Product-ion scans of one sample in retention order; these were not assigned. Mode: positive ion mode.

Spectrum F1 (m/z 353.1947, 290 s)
119.0874; 121
123.1149; 110
137.1102; 114
154.0251; 121
163.0766; 90
165.1319; 86
175.0775; 103
181.1147; 76
191.1492; 100
203.0836; 134
203.1064; 110
223.1328; 72
231.1725; 76
233.1595; 79
238.1194; 86
241.0428; 76
246.1038; 93
263.0758; 76
269.1133; 103
273.1412; 86
281.2344; 83
283.0671; 76
286.1456; 79
293.2077; 110
306.1424; 124
307.9799; 79
309.0421; 76
333.1848; 110
333.2103; 79
333.2976; 96
335.1117; 79
336.2081; 76
336.2661; 76
351.2121; 999
351.2567; 231
353.1977; 534

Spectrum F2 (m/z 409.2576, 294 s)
94.0660; 33
137.0978; 46
140.0036; 30
146.1024; 35
156.0423; 31
159.1084; 43
175.1423; 31
197.0914; 41
211.0961; 35
237.1513; 38
253.0386; 30
253.1412; 34
256.1042; 33
257.0416; 34
261.1099; 31
269.1356; 89
289.0863; 34
306.1429; 51
311.2318; 34
313.1639; 35
323.1717; 33
329.2506; 30
333.0238; 30
349.2095; 30
353.1674; 37
369.1871; 31
375.3187; 37
376.7177; 34
378.4452; 48
381.0667; 50
393.2581; 35
402.1696; 38
407.1274; 44
407.1957; 90
407.2416; 109
409.2570; 999

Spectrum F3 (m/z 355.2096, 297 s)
119.0845; 50
125.0981; 44
137.0853; 36
147.0477; 54
149.0632; 66
152.0631; 48
153.0194; 39
155.1066; 45
161.9442; 54
163.1128; 31
163.1530; 60
169.1043; 38
177.0932; 35
183.0983; 38
189.1689; 32
190.8269; 36
191.0702; 118
192.1087; 41
193.1231; 31
197.0850; 35
208.0600; 48
213.1603; 36
214.0643; 38
223.1148; 48
237.1091; 36
241.1103; 31
245.1462; 38
273.1864; 41
293.2187; 36
305.0806; 34
309.2605; 99
334.1589; 48
335.1848; 44
338.2325; 32
353.2220; 55
355.2096; 999

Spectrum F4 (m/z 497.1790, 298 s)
107.0820; 51
113.0641; 47
129.0516; 40
165.0745; 40
179.1047; 99
209.0710; 51
222.1911; 38
232.9352; 38
267.0500; 38
267.1527; 52
271.1247; 51
275.0647; 47
275.1065; 47
277.0664; 40
283.1721; 41
287.0969; 71
288.2471; 40
289.1325; 45
290.0925; 61
291.1854; 40
337.1143; 38
361.2419; 44
379.2162; 48
381.0900; 72
413.2783; 47
438.2107; 45
455.3015; 45
461.2529; 45
461.2914; 50
463.3709; 47
475.8010; 52
479.3199; 45
481.7717; 40
495.2509; 182
495.2924; 72
497.1813; 999

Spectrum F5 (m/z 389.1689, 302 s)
107.0852; 58
109.1012; 26
135.1201; 30
139.1068; 26
145.0989; 90
147.1153; 144
161.1311; 44
173.1314; 48
183.1224; 43
187.1470; 29
197.1295; 48
199.1478; 55
201.1615; 40
213.1665; 74
217.1640; 43
219.1448; 28
229.1559; 50
239.1833; 36
271.1715; 39
307.2440; 105
308.2454; 40
309.2512; 27
325.2505; 367
326.2561; 79
335.2374; 76
353.2466; 212
354.2524; 47
355.2633; 61
369.3338; 27
371.2124; 33
371.2576; 999
372.2558; 159
373.2658; 53
387.1927; 29
387.2213; 48
389.1681; 130

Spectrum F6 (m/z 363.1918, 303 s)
80.9497; 220
95.0503; 300
149.0279; 230
153.1264; 260
163.0757; 539
164.0857; 320
166.1596; 240
170.0633; 220
174.9294; 210
187.1485; 330
195.0982; 210
197.1178; 280
199.1189; 290
205.1147; 210
211.0264; 230
221.1268; 200
223.8531; 250
230.0894; 409
243.1049; 449
247.0911; 270
256.9443; 200
260.1288; 210
264.1574; 190
295.1242; 180
305.2105; 210
311.8080; 190
315.1109; 210
317.1766; 270
325.2212; 250
327.0592; 310
330.2047; 230
333.1724; 340
346.2874; 170
352.1543; 230
361.1586; 500
361.1922; 999

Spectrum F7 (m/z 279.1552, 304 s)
95.0838; 141
97.1009; 42
109.1009; 67
116.0561; 67
131.0845; 37
133.0647; 72
135.0647; 51
137.0973; 49
161.1334; 44
163.0612; 42
163.1529; 79
169.1210; 46
181.1205; 42
182.0743; 65
200.9982; 70
205.0717; 60
212.0627; 60
221.2286; 46
238.0709; 58
259.1594; 49
261.2142; 53
279.1558; 999

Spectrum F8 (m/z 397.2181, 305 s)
97.1019; 60
99.0810; 40
116.9332; 39
120.0095; 33
125.0987; 61
149.0607; 39
155.1004; 48
163.1092; 36
169.0763; 37
185.0143; 51
187.0933; 49
189.1070; 48
199.1464; 70
201.1505; 40
206.0783; 33
212.0976; 37
229.0984; 43
245.0491; 45
245.1087; 36
247.1334; 46
262.9236; 33
276.9688; 63
305.2603; 48
333.1417; 58
337.1173; 37
349.2018; 37
353.2111; 64
356.8876; 54
359.2211; 64
371.2126; 34
377.2058; 46
378.2869; 42
381.2415; 52
395.1953; 36
395.2267; 103
397.2193; 999

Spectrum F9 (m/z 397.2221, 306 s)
99.0443; 54
105.0311; 82
119.0828; 54
125.0589; 58
127.1134; 65
130.0769; 62
141.0341; 78
149.0573; 65
153.0922; 54
155.0667; 76
156.0941; 49
197.0717; 54
201.1284; 54
207.1461; 67
210.1187; 51
227.0644; 91
248.1916; 76
267.1280; 49
273.0965; 60
276.8553; 56
285.1582; 49
291.2015; 69
302.1580; 56
319.1342; 65
324.1718; 51
337.1117; 127
341.1930; 60
360.2246; 71
368.0428; 78
376.6772; 67
379.2183; 54
380.4016; 49
395.1076; 120
395.1980; 207
395.2416; 183
397.2207; 999

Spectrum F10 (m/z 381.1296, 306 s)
97.0662; 47
99.0067; 77
109.0264; 54
124.1236; 54
131.0876; 51
165.1218; 47
173.1184; 75
180.0825; 84
181.0453; 65
190.0972; 56
193.1216; 49
195.0083; 47
197.1154; 61
199.0889; 51
208.0824; 54
213.0363; 133
213.1083; 61
216.9214; 51
221.1561; 51
221.1776; 75
245.0692; 72
261.1022; 54
266.1482; 59
277.1459; 65
283.1483; 91
298.2030; 49
321.2006; 49
325.2172; 51
338.2141; 51
357.2120; 59
363.2608; 75
379.2113; 159
379.2439; 122
379.2787; 178
379.3265; 70
381.1275; 999

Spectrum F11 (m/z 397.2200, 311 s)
79.0551; 61
96.0891; 78
97.9910; 111
99.0789; 89
101.0136; 69
133.0994; 80
140.1310; 89
143.0890; 61
143.1044; 64
149.0577; 72
151.1107; 103
158.0235; 61
163.1029; 69
174.1334; 58
193.0383; 69
202.1027; 72
208.1415; 61
223.1740; 75
238.1437; 72
245.0293; 86
279.2429; 67
291.1237; 64
303.0653; 94
320.6539; 61
334.9147; 80
337.1066; 61
349.2227; 61
373.2304; 80
375.1704; 69
379.1868; 72
379.2533; 80
379.3028; 89
395.1479; 117
395.2421; 258
395.2852; 100
397.2183; 999

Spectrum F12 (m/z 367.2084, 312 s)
101.0951; 25
125.0649; 36
139.0362; 20
147.9160; 23
151.0451; 27
177.0549; 40
187.0144; 20
201.1548; 22
223.0928; 27
249.1203; 26
249.1523; 37
251.1701; 20
271.1351; 24
272.9950; 24
279.8492; 23
320.1001; 27
349.2364; 40
349.2971; 28
361.2650; 25
365.0710; 22
365.1351; 999
365.2290; 331
367.2113; 153

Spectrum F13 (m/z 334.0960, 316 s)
105.0335; 128
149.0595; 999
150.0628; 139
197.0120; 29
215.0224; 37
334.0952; 185

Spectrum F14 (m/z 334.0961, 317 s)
105.0335; 137
149.0595; 999
150.0628; 144
197.0120; 29
215.0215; 45
334.0956; 278

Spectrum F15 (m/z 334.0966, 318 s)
105.0339; 131
149.0596; 999
150.0632; 150
179.0018; 22
197.0140; 37
215.0213; 55
334.0963; 276

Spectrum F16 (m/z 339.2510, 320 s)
337.1048; 999
339.2504; 131

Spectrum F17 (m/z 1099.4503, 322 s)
130.0698; 101
155.0705; 105
173.0768; 95
181.1019; 107
183.1254; 76
195.1156; 60
204.0928; 66
205.1068; 235
221.1311; 64
222.1345; 82
269.1482; 74
280.1360; 66
337.1047; 111
359.2259; 60
393.1604; 66
414.3960; 62
465.2782; 58
538.2915; 66
559.2522; 70
574.3500; 76
593.0702; 78
606.6364; 64
607.2658; 58
619.2986; 84
682.3585; 74
800.3485; 80
859.3770; 72
920.3989; 82
921.3909; 99
961.7617; 68
979.4229; 115
1039.4500; 185
1040.4303; 142
1083.2012; 62
1085.1774; 82
1099.4532; 999

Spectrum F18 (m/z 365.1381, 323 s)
99.0855; 28
109.1002; 24
127.0360; 14
131.0878; 20
149.0449; 22
177.0572; 15
183.1057; 21
185.1022; 24
193.1235; 15
199.1344; 14
204.0832; 20
213.0161; 17
217.1874; 17
221.0752; 29
238.1188; 15
244.1224; 22
249.1476; 25
250.0871; 21
275.1932; 18
277.2287; 22
281.1493; 20
285.2715; 28
300.8851; 19
307.1839; 21
310.1751; 18
319.1484; 16
321.2228; 19
336.1335; 28
347.2134; 17
349.2329; 21
353.0741; 29
353.6680; 25
363.1213; 29
363.2098; 48
363.2531; 43
365.1357; 999

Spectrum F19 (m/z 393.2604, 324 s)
83.0864; 41
109.0628; 34
123.0816; 34
143.0849; 34
149.0273; 50
155.0675; 38
177.1615; 54
179.1398; 32
209.1137; 32
228.1297; 63
235.2059; 38
240.9732; 54
255.1037; 38
258.0062; 36
260.0153; 68
279.1497; 34
279.9021; 43
292.1952; 36
303.0827; 73
309.1669; 39
325.0873; 43
327.2363; 43
331.2654; 39
337.0132; 50
337.0966; 36
361.2873; 57
362.8519; 88
365.1668; 39
369.1859; 54
372.2475; 39
373.2504; 100
373.7300; 41
375.2603; 54
391.2119; 68
391.2461; 97
393.2602; 999

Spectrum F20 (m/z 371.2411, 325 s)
79.0561; 49
97.1040; 64
105.0612; 53
108.0845; 53
109.1012; 60
111.0800; 51
117.0330; 120
117.9974; 64
127.1111; 64
132.0438; 69
135.0849; 115
144.0625; 64
155.1082; 64
159.0616; 58
159.1012; 51
159.1268; 66
164.1486; 53
169.1062; 60
173.1334; 51
189.1076; 62
227.1262; 64
233.0378; 53
241.0926; 86
245.0467; 53
245.0907; 49
275.1233; 109
276.1129; 73
285.1073; 53
308.0810; 49
309.1842; 51
337.1742; 62
355.2638; 77
361.1459; 62
369.1224; 55
369.2779; 151
371.2384; 999

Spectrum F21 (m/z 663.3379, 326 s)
233.0833; 60
337.1052; 999
337.2385; 110
338.1095; 105
353.0975; 22
353.1942; 22
475.2288; 24
661.2853; 25
663.3372; 146

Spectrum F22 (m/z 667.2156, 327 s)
233.0780; 94
337.1039; 999
337.2360; 106
338.1101; 210
338.2343; 48
339.1150; 37
339.2517; 113
351.2151; 21
353.0972; 64
355.2151; 25
373.2292; 41
391.2382; 40
665.4627; 22

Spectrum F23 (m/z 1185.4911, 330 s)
117.0688; 68
137.0673; 88
141.0180; 57
155.0720; 192
157.0820; 74
193.0887; 51
205.1079; 112
209.1174; 51
225.1236; 49
251.1241; 70
257.1299; 49
282.1439; 53
329.1868; 53
386.2618; 55
409.1933; 57
417.1829; 51
440.2054; 49
453.1810; 91
521.3008; 89
563.3109; 95
597.4110; 61
662.2690; 67
681.3626; 53
700.2892; 89
764.8503; 65
825.3806; 51
877.3309; 63
945.3906; 97
993.0729; 57
1005.4370; 65
1065.4403; 124
1125.4930; 112
1126.4722; 112
1127.4878; 51
1128.4807; 82
1185.4954; 999

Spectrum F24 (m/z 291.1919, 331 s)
81.0709; 54
145.0991; 52
187.0388; 90
189.1192; 98
193.1243; 46
217.0760; 82
223.8537; 49
249.1292; 65
280.1599; 71
289.1363; 60
291.1916; 999

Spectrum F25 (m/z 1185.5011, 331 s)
116.0681; 52
141.0553; 95
155.0689; 152
181.0982; 49
205.1071; 139
213.1112; 44
223.1396; 44
250.1308; 44
327.2178; 46
337.1082; 65
374.0569; 44
443.3086; 51
475.1969; 82
503.2938; 47
521.2758; 62
543.8214; 47
708.3400; 46
725.4709; 65
763.2508; 43
784.3658; 52
793.9133; 43
835.4481; 55
872.2319; 51
873.3515; 49
885.3687; 60
941.6146; 43
978.1224; 62
1065.4683; 54
1066.4597; 54
1125.1176; 44
1125.4658; 214
1126.4767; 105
1127.4647; 55
1128.4880; 74
1129.4563; 46
1185.4932; 999

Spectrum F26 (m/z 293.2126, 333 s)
95.0495; 79
119.0764; 73
132.0902; 86
133.1008; 76
134.0741; 89
137.0921; 96
139.0075; 66
141.0911; 73
147.0172; 76
149.0977; 79
163.1105; 79
177.8021; 139
195.0990; 73
197.1117; 60
209.1591; 69
233.0723; 76
237.1545; 79
247.0690; 53
249.1557; 73
251.1283; 112
265.2573; 112
269.0834; 69
275.1972; 79
276.2061; 69
277.1557; 69
284.9175; 66
291.1925; 119
293.2128; 999

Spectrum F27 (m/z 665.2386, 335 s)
105.0356; 32
105.0669; 29
133.0963; 38
149.0565; 26
159.0617; 24
189.1259; 26
229.0595; 33
229.0937; 24
231.2024; 23
244.9729; 25
249.0975; 26
295.0177; 23
317.0912; 25
337.1027; 562
337.1606; 35
338.1097; 75
341.1719; 24
351.1218; 999
351.1716; 25
351.2439; 36
352.1290; 258
353.1261; 44
357.1447; 25
376.2876; 44
405.2170; 25
443.0706; 30
465.3643; 26
480.3158; 25
493.2640; 23
617.4442; 27
629.5187; 25
644.3571; 31
645.4137; 23
662.3542; 34
663.2916; 42
663.3596; 74

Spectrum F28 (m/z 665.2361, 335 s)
95.0459; 23
143.1078; 22
157.0825; 25
306.2998; 31
325.6509; 26
337.1066; 847
338.1096; 178
339.1175; 25
350.1338; 22
351.1212; 999
352.1230; 309
353.0729; 25
353.1332; 21
357.1337; 31
365.1354; 36
397.2988; 21
428.1017; 24
487.3742; 22
661.4187; 32
663.4067; 50

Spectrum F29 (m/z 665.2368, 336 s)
93.0662; 21
97.0994; 27
155.0129; 33
180.0774; 23
189.1649; 22
220.1477; 23
223.1328; 21
225.7395; 29
239.9734; 23
247.1413; 22
255.0582; 30
266.0538; 26
335.1954; 42
337.0431; 24
337.1049; 999
338.1121; 183
339.1149; 28
345.2351; 23
346.1730; 48
349.2046; 29
349.2313; 40
351.1217; 772
352.1205; 297
365.1367; 26
377.2416; 23
426.1967; 26
469.2208; 22
478.2397; 27
591.3379; 30
603.2769; 23
644.3267; 39
661.9821; 26
662.4027; 48
663.3348; 24
663.4277; 97
663.4682; 51

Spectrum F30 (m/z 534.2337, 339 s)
79.0512; 44
97.0641; 39
105.0342; 71
127.0719; 43
141.1629; 49
149.0594; 999
150.0667; 184
190.1564; 39
193.0839; 41
193.1590; 48
194.0923; 108
205.0829; 56
212.0925; 41
221.1381; 43
226.1184; 57
261.1108; 59
267.1016; 46
287.0264; 46
304.1168; 49
307.1175; 552
308.1183; 66
322.2605; 49
336.9529; 39
351.1380; 153
353.1911; 44
357.0545; 43
417.1493; 66
418.0233; 51
420.2293; 46
443.1842; 49
446.2511; 44
474.2432; 64
516.2603; 41
531.3193; 72
531.3635; 85
532.3635; 44

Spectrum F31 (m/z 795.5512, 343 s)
137.0966; 61
169.1016; 52
189.0847; 48
197.0468; 50
211.1421; 46
253.1040; 46
281.1250; 52
307.1154; 48
317.1713; 50
323.1235; 52
329.1672; 50
333.2011; 46
345.2335; 61
393.2001; 48
410.2334; 58
423.2706; 50
437.2202; 58
457.2608; 52
497.3596; 52
510.2695; 46
526.3721; 65
616.7171; 50
672.1802; 46
675.4094; 48
737.4941; 48
744.0004; 46
774.3940; 85
778.3184; 54
780.4020; 46
791.4555; 54
791.6409; 59
792.3824; 59
792.4631; 113
792.7065; 63
793.4442; 50
795.5441; 999

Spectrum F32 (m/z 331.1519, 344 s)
83.0919; 113
95.0842; 70
109.0999; 78
126.1278; 43
146.1120; 75
149.0595; 999
150.0653; 86
164.9318; 51
177.0916; 51
191.0515; 65
203.0623; 75
235.1353; 67
237.2290; 48
255.1512; 65
261.1016; 70
271.2365; 67
275.0818; 48
287.8133; 51
289.1130; 46
304.1812; 86
307.1774; 51
323.0018; 46
331.1523; 598

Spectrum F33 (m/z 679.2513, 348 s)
335.2038; 25
337.1047; 999
338.1087; 160
339.1133; 29
365.1343; 561
366.1379; 101
367.1450; 22
677.3337; 31

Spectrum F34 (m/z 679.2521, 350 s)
337.1038; 999
338.1079; 200
339.1102; 39
365.1363; 558
366.1417; 163
676.4029; 33
676.9042; 30

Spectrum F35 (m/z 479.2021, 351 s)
91.0552; 62
117.0711; 117
131.0830; 67
143.0893; 50
143.1014; 59
145.0018; 69
165.0662; 48
165.0900; 164
172.1275; 50
212.9872; 50
219.1526; 50
247.1295; 71
271.1658; 71
272.2080; 76
277.1465; 48
293.2098; 93
297.1650; 52
326.9956; 55
339.1973; 76
339.2762; 164
340.2870; 143
343.2766; 62
345.2775; 59
356.1363; 52
362.2593; 52
370.2362; 50
375.2127; 48
402.1728; 52
409.1231; 52
441.3487; 57
445.2252; 50
462.3207; 119
465.0242; 55
477.2670; 205
477.2908; 193
479.2019; 999

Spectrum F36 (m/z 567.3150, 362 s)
120.0920; 62
121.1014; 68
146.0954; 137
155.0695; 112
165.0924; 93
166.0927; 147
210.1151; 87
211.0930; 68
221.1125; 77
227.1280; 85
232.1195; 79
241.2128; 58
243.1225; 68
259.1686; 70
276.1507; 64
318.1078; 73
333.2147; 104
359.2025; 62
365.1357; 124
365.2143; 79
374.1664; 79
379.2016; 129
393.2192; 68
402.3036; 73
427.2573; 64
485.2279; 64
501.3763; 77
534.6571; 62
551.3387; 66
551.5639; 129
563.7728; 70
563.9673; 64
564.0160; 73
564.6626; 182
565.2380; 89
567.3163; 999

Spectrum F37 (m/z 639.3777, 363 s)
89.0610; 83
133.0855; 72
144.0747; 34
155.0988; 48
166.0934; 61
177.1116; 82
188.1030; 50
211.1140; 42
221.1514; 40
242.2815; 35
243.1500; 31
247.1948; 40
254.1418; 38
276.1527; 50
333.7177; 31
335.2673; 33
338.1086; 32
339.1590; 37
340.1981; 37
343.2202; 92
363.1773; 47
365.1357; 71
366.1314; 53
371.1621; 81
407.2097; 38
451.2435; 54
566.0110; 40
595.3312; 31
632.0406; 34
632.7033; 36
635.4847; 35
636.4037; 62
636.4498; 37
637.3840; 33
637.7294; 286
639.3768; 999

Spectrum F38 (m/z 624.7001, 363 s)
89.0608; 141
102.0674; 37
133.0840; 96
166.0902; 43
188.1014; 28
210.1250; 38
221.1411; 51
223.1672; 27
225.1325; 36
248.2028; 28
281.1747; 28
283.1718; 37
287.1406; 25
291.2310; 36
303.2336; 33
311.2004; 45
317.6976; 26
355.2255; 35
365.1374; 40
451.2292; 34
452.2341; 41
495.2537; 35
604.3747; 31
616.0558; 56
617.3730; 40
617.7014; 29
621.4129; 49
621.7341; 31
622.3688; 37
622.4205; 46
622.7089; 28
623.0464; 177
624.6991; 999

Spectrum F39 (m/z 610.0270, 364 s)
85.0995; 20
89.0597; 76
133.0846; 126
144.0789; 26
147.0780; 20
166.0900; 42
177.1133; 98
188.1047; 34
210.1162; 42
214.1242; 24
221.1339; 32
232.1305; 28
232.1485; 21
254.1464; 40
289.1871; 34
291.2348; 42
311.2066; 28
317.2064; 25
337.1056; 25
363.1787; 20
407.2061; 35
451.2328; 52
560.9828; 24
569.3073; 26
603.0279; 24
606.4265; 38
607.3792; 30
607.4205; 23
608.0347; 20
608.3755; 170
610.0255; 999

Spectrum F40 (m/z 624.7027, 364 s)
85.1027; 48
89.0582; 50
133.0860; 68
144.0742; 30
177.1106; 73
188.1052; 43
221.1367; 27
232.1281; 44
247.2075; 49
254.1416; 60
276.1546; 41
283.1738; 33
311.2123; 30
346.1931; 28
365.1220; 30
376.8945; 27
399.2482; 26
407.1961; 32
451.2321; 71
613.3509; 27
616.0646; 29
617.3653; 27
617.7113; 39
621.4084; 52
622.3918; 48
622.5549; 28
622.6896; 27
623.0458; 163
624.7034; 999

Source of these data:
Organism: Homo sapiens
Mass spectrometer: maXis
Preparation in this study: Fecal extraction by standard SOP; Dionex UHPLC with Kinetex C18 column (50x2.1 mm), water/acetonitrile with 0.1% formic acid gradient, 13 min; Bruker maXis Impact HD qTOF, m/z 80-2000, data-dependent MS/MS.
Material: feces
Title: Danone fermentation study
Keywords: fecal, fermentation, fermented foods
